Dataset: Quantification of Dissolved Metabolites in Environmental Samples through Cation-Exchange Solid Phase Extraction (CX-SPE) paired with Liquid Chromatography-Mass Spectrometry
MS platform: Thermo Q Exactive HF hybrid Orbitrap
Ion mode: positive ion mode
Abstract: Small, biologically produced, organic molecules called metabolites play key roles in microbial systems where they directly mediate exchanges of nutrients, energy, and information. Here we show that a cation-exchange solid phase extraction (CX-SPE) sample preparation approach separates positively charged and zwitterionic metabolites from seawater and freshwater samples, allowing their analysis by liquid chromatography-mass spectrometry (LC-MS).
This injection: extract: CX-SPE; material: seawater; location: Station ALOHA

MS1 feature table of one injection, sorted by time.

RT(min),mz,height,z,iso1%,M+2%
5.19,115.051,2.3e4,-,-,-
5.19,500.922,2.3e4,-,-,-
5.19,370.234,2.1e4,-,-,-
5.20,192.945,5.5e4,-,-,-
5.20,489.011,4.3e4,-,-,-
5.20,381.239,3.8e4,-,-,-
5.20,123.941,3.0e4,-,-,-
5.20,185.092,2.6e4,-,-,-
5.22,530.143,1.2e5,-,-,-
5.22,678.997,7.8e4,-,-,-
5.22,323.175,3.6e4,-,-,-
5.22,170.081,2.8e4,-,-,-
5.22,252.138,2.1e4,-,-,-
5.22,245.113,2.0e4,-,-,-
5.22,143.154,1.8e4,-,-,-
5.23,396.395,7.2e4,-,-,-
5.23,274.111,2.9e4,-,-,-
5.23,211.108,2.5e4,-,-,-
5.23,247.166,2.5e4,-,-,-
5.23,222.113,2.3e4,-,-,-
5.23,340.123,2.1e4,-,-,-
5.23,209.013,2.1e4,-,-,-
5.23,329.171,2.0e4,-,-,-
5.25,430.020,3.0e4,-,-,-
5.25,191.082,2.6e4,-,-,-
5.25,178.986,2.3e4,-,-,-
5.25,461.274,1.9e4,-,-,-
5.27,127.050,4.7e4,-,-,-
5.27,244.264,2.0e4,-,-,-
5.27,195.076,1.9e4,-,-,-
5.28,134.090,2.3e4,-,-,-
5.28,224.128,2.0e4,-,-,-
5.30,120.081,1.6e5,-,-,-
5.30,412.390,8.9e4,-,-,-
5.30,181.102,6.2e4,-,-,-
5.30,112.062,5.6e4,-,-,-
5.30,299.161,3.6e4,-,-,-
5.30,154.098,3.5e4,-,-,-
5.30,117.103,3.3e4,-,-,-
5.30,106.066,3.2e4,-,-,-
5.30,680.481,3.1e4,-,-,-
5.30,158.097,2.8e4,-,-,-
5.30,100.087,2.7e4,-,-,-
5.30,261.160,2.4e4,-,-,-
5.30,708.512,2.2e4,-,-,-
5.30,108.056,2.0e4,-,-,-
5.30,143.118,2.0e4,-,-,-
5.30,216.124,2.0e4,-,-,-
5.30,153.077,1.9e4,-,-,-
5.30,97.051,1.8e4,-,-,-
5.30,132.056,1.7e4,-,-,-
5.30,243.134,1.7e4,-,-,-
5.31,166.086,1.5e5,1,10,-
5.31,96.056,5.7e4,-,-,-
5.31,126.078,3.1e4,-,-,-
5.31,148.112,2.7e4,-,-,-
5.31,167.118,1.8e4,-,-,-
5.31,163.123,1.8e4,-,-,-
5.33,151.092,3.7e4,-,-,-
5.33,123.056,3.3e4,-,-,-
5.33,86.097,2.1e4,-,-,-
5.33,95.050,2.0e4,-,-,-
5.34,255.207,2.4e4,-,-,-
5.34,182.045,2.4e4,-,-,-
5.34,202.108,1.8e4,-,-,-
5.37,78.956,2.1e4,-,-,-
5.39,135.097,1.0e5,1,19,-
5.39,127.125,3.3e4,-,-,-
5.39,107.050,3.1e4,-,-,-
5.39,195.113,3.1e4,-,-,-
5.39,355.103,3.0e4,-,-,-
5.39,403.234,2.5e4,-,-,-
5.39,144.081,2.4e4,-,-,-
5.39,493.327,2.2e4,-,-,-
5.39,318.301,2.1e4,-,-,-
5.39,134.097,2.0e4,-,-,-
5.39,154.086,1.9e4,-,-,-
5.39,195.077,1.9e4,-,-,-
5.41,173.130,2.6e4,-,-,-
5.41,88.022,2.5e4,-,-,-
5.41,150.113,2.1e4,-,-,-
5.41,191.129,2.1e4,-,-,-
5.41,536.166,2.0e4,-,-,-
5.42,179.064,2.0e4,-,-,-
5.42,108.045,1.9e4,-,-,-
5.44,128.131,1.4e5,-,-,-
5.44,114.067,9.9e4,-,-,-
5.44,100.040,3.8e4,-,-,-
5.44,149.060,2.0e4,-,-,-
5.44,225.123,2.0e4,-,-,-
5.44,314.180,1.9e4,-,-,-
5.44,383.134,1.9e4,-,-,-
5.45,161.096,2.3e4,-,-,-
5.45,227.184,1.8e4,-,-,-
5.47,137.071,2.9e4,-,-,-
5.48,226.122,2.9e4,-,-,-
5.48,163.108,2.6e4,-,-,-
5.48,430.020,2.2e4,-,-,-
5.50,100.087,2.2e4,-,-,-
5.50,393.291,1.9e4,-,-,-
5.50,121.076,1.9e4,-,-,-
5.51,174.113,2.9e4,-,-,-
5.51,154.050,2.4e4,-,-,-
5.53,105.045,1.3e5,-,-,-
5.53,484.058,2.2e4,-,-,-
5.53,84.045,2.1e4,-,-,-
5.53,114.055,2.1e4,-,-,-
5.53,61.062,1.9e4,-,-,-
5.55,158.097,2.6e4,-,-,-
5.55,289.249,2.4e4,-,-,-
5.55,251.223,1.7e4,-,-,-
5.56,443.032,2.6e4,-,-,-
5.56,422.203,2.3e4,-,-,-
5.56,261.160,2.2e4,-,-,-
5.56,153.102,2.2e4,-,-,-
5.56,302.223,2.1e4,-,-,-
5.56,226.211,1.9e4,-,-,-
5.56,220.170,1.8e4,-,-,-
5.56,218.211,1.7e4,-,-,-
5.58,300.202,1.8e4,-,-,-
5.58,209.013,1.8e4,-,-,-
5.59,182.081,3.3e4,-,-,-
5.59,216.096,2.7e4,-,-,-
5.59,198.149,2.6e4,-,-,-
5.59,401.208,2.1e4,-,-,-
5.59,217.107,2.0e4,-,-,-
5.59,251.055,1.7e4,-,-,-
5.61,105.045,1.3e5,-,-,-
5.61,464.993,2.4e4,-,-,-
5.61,370.186,2.3e4,-,-,-
5.61,216.124,2.1e4,-,-,-
5.61,410.184,2.0e4,-,-,-
5.61,308.197,1.9e4,-,-,-
5.61,680.995,1.9e4,-,-,-
5.62,193.002,4.2e4,-,-,-
5.62,109.102,2.8e4,-,-,-
5.62,178.058,2.6e4,-,-,-
5.62,179.118,2.3e4,-,-,-
5.62,461.139,2.3e4,-,-,-
5.62,144.102,2.1e4,-,-,-
5.62,245.079,2.0e4,-,-,-
5.64,382.201,2.1e4,-,-,-
5.64,164.107,2.1e4,-,-,-
5.66,113.060,2.0e4,-,-,-
5.67,680.481,2.8e4,-,-,-
5.67,505.121,2.1e4,-,-,-
5.67,258.243,2.0e4,-,-,-
5.70,493.328,2.4e4,-,-,-
5.70,392.192,2.0e4,-,-,-
5.70,385.197,1.8e4,-,-,-
5.72,105.045,1.2e5,-,-,-
5.72,153.066,3.7e4,-,-,-
5.72,313.144,3.0e4,-,-,-
5.72,181.034,2.7e4,-,-,-
5.72,418.019,2.3e4,-,-,-
5.73,475.298,2.3e4,-,-,-
5.75,134.072,2.8e4,-,-,-
5.75,398.126,2.6e4,-,-,-
5.75,136.076,2.3e4,-,-,-
5.76,132.066,2.6e4,-,-,-
5.76,215.088,2.2e4,-,-,-
5.76,244.118,1.9e4,-,-,-
5.78,245.981,6.7e4,-,-,-
5.78,399.347,3.2e4,-,-,-
5.78,145.097,3.0e4,-,-,-
5.78,410.184,2.6e4,-,-,-
5.78,288.145,2.4e4,-,-,-
5.78,150.092,2.4e4,-,-,-
5.78,370.234,2.1e4,-,-,-
5.78,185.129,1.8e4,-,-,-
5.78,165.139,1.8e4,-,-,-
5.79,457.069,4.0e4,-,-,-
5.79,79.042,3.9e4,-,-,-
5.79,288.207,2.6e4,-,-,-
5.79,97.065,2.4e4,-,-,-
5.79,141.114,2.2e4,-,-,-
5.79,283.165,2.1e4,-,-,-
5.79,82.053,1.8e4,-,-,-
5.79,452.322,1.7e4,-,-,-
5.81,198.186,3.0e4,-,-,-
5.81,240.142,2.8e4,-,-,-
5.81,314.180,2.6e4,-,-,-
5.81,318.300,2.6e4,-,-,-
5.81,255.207,2.6e4,-,-,-
5.81,451.117,2.2e4,-,-,-
5.81,184.170,2.0e4,-,-,-
5.81,140.917,2.0e4,-,-,-
5.82,146.118,3.3e4,-,-,-
5.82,668.157,3.1e4,-,-,-
5.82,208.170,2.6e4,-,-,-
5.82,245.113,2.6e4,-,-,-
5.82,179.064,2.5e4,-,-,-
5.84,425.179,5.9e4,-,-,-
5.84,680.481,3.1e4,-,-,-
5.84,708.512,3.1e4,-,-,-
5.84,126.078,2.7e4,-,-,-
5.84,421.234,2.7e4,-,-,-
5.84,540.535,2.6e4,-,-,-
5.84,294.134,2.6e4,-,-,-
5.84,383.134,2.5e4,-,-,-
5.84,226.211,2.5e4,-,-,-
5.84,167.045,2.2e4,-,-,-
5.84,95.050,2.2e4,-,-,-
5.84,416.215,2.1e4,-,-,-
5.84,453.190,2.0e4,-,-,-
5.84,175.098,1.9e4,-,-,-
5.86,435.087,3.9e4,-,-,-
5.86,227.272,3.5e4,-,-,-
5.86,156.102,3.4e4,-,-,-
5.86,366.211,3.3e4,-,-,-
5.86,412.993,3.3e4,-,-,-
5.86,224.100,2.6e4,-,-,-
5.86,152.107,2.6e4,-,-,-
5.86,512.504,2.5e4,-,-,-
5.86,318.123,2.4e4,-,-,-
5.86,371.229,2.2e4,-,-,-
5.86,207.124,2.0e4,-,-,-
5.86,172.097,2.0e4,-,-,-
5.86,352.260,1.7e4,-,-,-
5.87,252.940,3.5e4,-,-,-
5.87,178.986,2.7e4,-,-,-
5.89,105.045,1.3e5,-,-,-
5.89,475.297,2.9e4,-,-,-
5.89,155.082,2.6e4,-,-,-
5.89,150.113,2.6e4,-,-,-
5.89,143.118,2.6e4,-,-,-
5.89,261.160,2.2e4,-,-,-
5.89,302.223,2.1e4,-,-,-
5.89,416.374,2.1e4,-,-,-
5.90,119.061,9.1e4,-,-,-
5.90,492.324,5.9e4,-,-,-
5.90,282.030,5.7e4,-,-,-
5.90,432.238,5.7e4,-,-,-
5.90,96.077,5.6e4,-,-,-
5.90,78.035,5.2e4,-,-,-
5.90,286.249,3.7e4,-,-,-
5.90,155.087,3.6e4,-,-,-
5.90,79.042,3.5e4,-,-,-
5.90,406.223,2.8e4,-,-,-
5.90,86.097,2.6e4,-,-,-
5.90,273.146,2.3e4,-,-,-
5.92,353.207,4.4e4,-,-,-
5.92,131.057,4.0e4,-,-,-
5.92,154.050,2.5e4,-,-,-
5.92,178.058,2.4e4,-,-,-
5.94,80.050,9.9e4,-,-,-
5.94,280.170,2.9e4,-,-,-
5.95,132.102,9.1e4,-,-,-
5.95,91.042,3.8e4,-,-,-
5.95,422.203,2.5e4,-,-,-
5.95,209.129,1.8e4,-,-,-
5.97,445.383,5.3e4,-,-,-
5.97,139.988,5.0e4,-,-,-
5.97,294.952,3.8e4,-,-,-
5.97,99.094,3.2e4,-,-,-
5.97,120.067,2.9e4,-,-,-
5.97,225.123,2.7e4,-,-,-
5.97,144.927,2.5e4,-,-,-
5.97,196.097,2.3e4,-,-,-
5.98,211.108,3.9e4,-,-,-
5.98,251.055,2.9e4,-,-,-
5.98,411.261,2.8e4,-,-,-
6.00,105.045,1.2e5,-,-,-
6.00,67.042,6.8e4,-,-,-
6.00,65.027,6.4e4,-,-,-
6.00,256.059,5.1e4,-,-,-
6.00,79.042,5.0e4,-,-,-
6.00,550.710,3.1e4,-,-,-
6.00,443.032,2.8e4,-,-,-
6.00,95.070,2.7e4,-,-,-
6.00,153.103,2.6e4,-,-,-
6.00,170.118,2.6e4,-,-,-
6.01,316.176,4.2e4,-,-,-
6.01,148.039,4.0e4,-,-,-
6.01,140.950,4.0e4,-,-,-
6.01,162.103,3.1e4,-,-,-
6.01,164.062,3.0e4,-,-,-
6.01,393.291,2.8e4,-,-,-
6.01,680.995,2.7e4,-,-,-
6.01,123.081,2.4e4,-,-,-
6.01,194.129,2.1e4,-,-,-
6.03,117.114,1.5e5,-,-,-
6.03,302.244,7.3e4,-,-,-
6.03,227.271,4.4e4,-,-,-
6.03,302.306,4.1e4,-,-,-
6.03,352.162,3.3e4,-,-,-
6.03,279.160,3.0e4,-,-,-
6.03,355.103,2.9e4,-,-,-
6.03,337.185,2.7e4,-,-,-
6.03,286.202,2.3e4,-,-,-
6.05,420.121,1.1e5,-,-,-
6.05,163.056,8.7e4,-,-,-
6.05,141.510,8.5e4,-,-,-
6.05,140.639,8.4e4,-,-,-
6.05,136.022,7.5e4,-,-,-
6.05,384.222,6.6e4,-,-,-
6.05,474.269,5.4e4,-,-,-
6.05,288.290,5.0e4,-,-,-
6.05,222.113,4.8e4,-,-,-
6.05,188.032,3.2e4,-,-,-
6.05,398.265,3.1e4,-,-,-
6.05,212.900,3.1e4,-,-,-
6.05,93.035,3.0e4,-,-,-
6.05,452.322,2.6e4,-,-,-
6.06,210.113,8.9e4,-,-,-
6.06,166.050,6.4e4,-,-,-
6.06,352.048,3.7e4,-,-,-
6.06,180.160,3.4e4,-,-,-
6.06,137.108,3.2e4,-,-,-
6.06,314.180,1.9e4,-,-,-
6.08,94.066,1.3e5,-,-,-
6.08,201.131,5.8e4,-,-,-
6.08,140.986,5.1e4,-,-,-
6.08,178.058,3.3e4,-,-,-
6.08,358.163,2.7e4,-,-,-
6.08,258.243,2.1e4,-,-,-
6.09,398.126,4.2e4,-,-,-
6.09,217.107,3.1e4,-,-,-
6.09,140.917,2.8e4,-,-,-
6.09,97.065,2.8e4,-,-,-
6.09,277.155,2.5e4,-,-,-
6.11,80.949,5.5e4,-,-,-
6.11,312.276,5.2e4,-,-,-
6.11,299.161,3.7e4,-,-,-
6.11,150.113,2.6e4,-,-,-
6.11,358.234,2.4e4,-,-,-
6.12,721.508,8.4e4,1,45,-
6.12,66.035,6.0e4,-,-,-
6.12,227.268,3.9e4,-,-,-
6.12,229.199,3.3e4,-,-,-
6.12,198.149,2.9e4,-,-,-
6.12,407.051,2.9e4,-,-,-
6.12,399.347,2.7e4,-,-,-
6.12,381.239,2.6e4,-,-,-
6.12,156.102,2.5e4,-,-,-
6.12,216.124,1.8e4,-,-,-
6.14,277.199,4.3e4,-,-,-
6.14,143.118,4.0e4,-,-,-
6.14,382.201,3.0e4,-,-,-
6.14,467.147,2.6e4,-,-,-
6.14,113.079,2.3e4,-,-,-
6.16,128.954,1.5e5,-,-,-
6.16,212.033,9.3e4,-,-,-
6.16,131.082,5.5e4,-,-,-
6.16,251.991,4.6e4,-,-,-
6.16,532.440,4.2e4,-,-,-
6.16,436.343,3.6e4,-,-,-
6.16,540.535,2.9e4,-,-,-
6.16,475.298,2.8e4,-,-,-
6.16,144.928,2.8e4,-,-,-
6.16,512.504,2.7e4,-,-,-
6.16,366.212,2.7e4,-,-,-
6.16,416.216,2.4e4,-,-,-
6.16,252.123,2.2e4,-,-,-
6.16,165.139,2.1e4,-,-,-
6.17,343.296,6.9e4,-,-,-
6.17,262.144,4.2e4,-,-,-
6.17,394.190,4.1e4,-,-,-
6.17,84.081,3.9e4,-,-,-
6.17,398.994,3.4e4,-,-,-
6.17,120.056,3.1e4,-,-,-
6.17,179.118,3.1e4,-,-,-
6.17,128.107,3.0e4,-,-,-
6.17,126.078,2.8e4,-,-,-
6.17,139.098,2.8e4,-,-,-
6.17,120.081,2.8e4,-,-,-
6.17,164.107,2.4e4,-,-,-
6.17,208.170,2.3e4,-,-,-
6.17,97.051,2.3e4,-,-,-
6.17,108.081,2.2e4,-,-,-
6.17,300.202,2.1e4,-,-,-
6.19,96.056,4.5e4,-,-,-
6.19,140.107,3.2e4,-,-,-
6.19,210.059,3.0e4,-,-,-
6.19,371.229,2.8e4,-,-,-
6.19,315.218,2.5e4,-,-,-
6.19,308.197,2.5e4,-,-,-
6.19,302.223,2.4e4,-,-,-
6.19,106.066,2.2e4,-,-,-
6.19,680.481,2.2e4,-,-,-
6.19,115.095,2.0e4,-,-,-
6.20,80.050,1.2e5,-,-,-
6.20,503.124,6.3e4,-,-,-
6.20,370.234,1.8e4,-,-,-
6.20,180.109,1.7e4,-,-,-
6.22,112.062,3.0e4,-,-,-
6.22,88.022,1.9e4,-,-,-
6.23,447.161,4.8e4,-,-,-
6.23,142.123,2.7e4,-,-,-
6.23,167.093,2.7e4,-,-,-
6.23,121.076,2.0e4,-,-,-
6.23,180.113,1.7e4,-,-,-
6.25,105.045,1.0e5,-,-,-
6.25,127.050,2.9e4,-,-,-
6.25,505.121,2.5e4,-,-,-
6.27,140.118,3.7e4,-,-,-
6.27,366.211,2.3e4,-,-,-
6.27,198.076,2.2e4,-,-,-
6.27,78.956,2.0e4,-,-,-
6.30,104.037,7.9e4,-,-,-
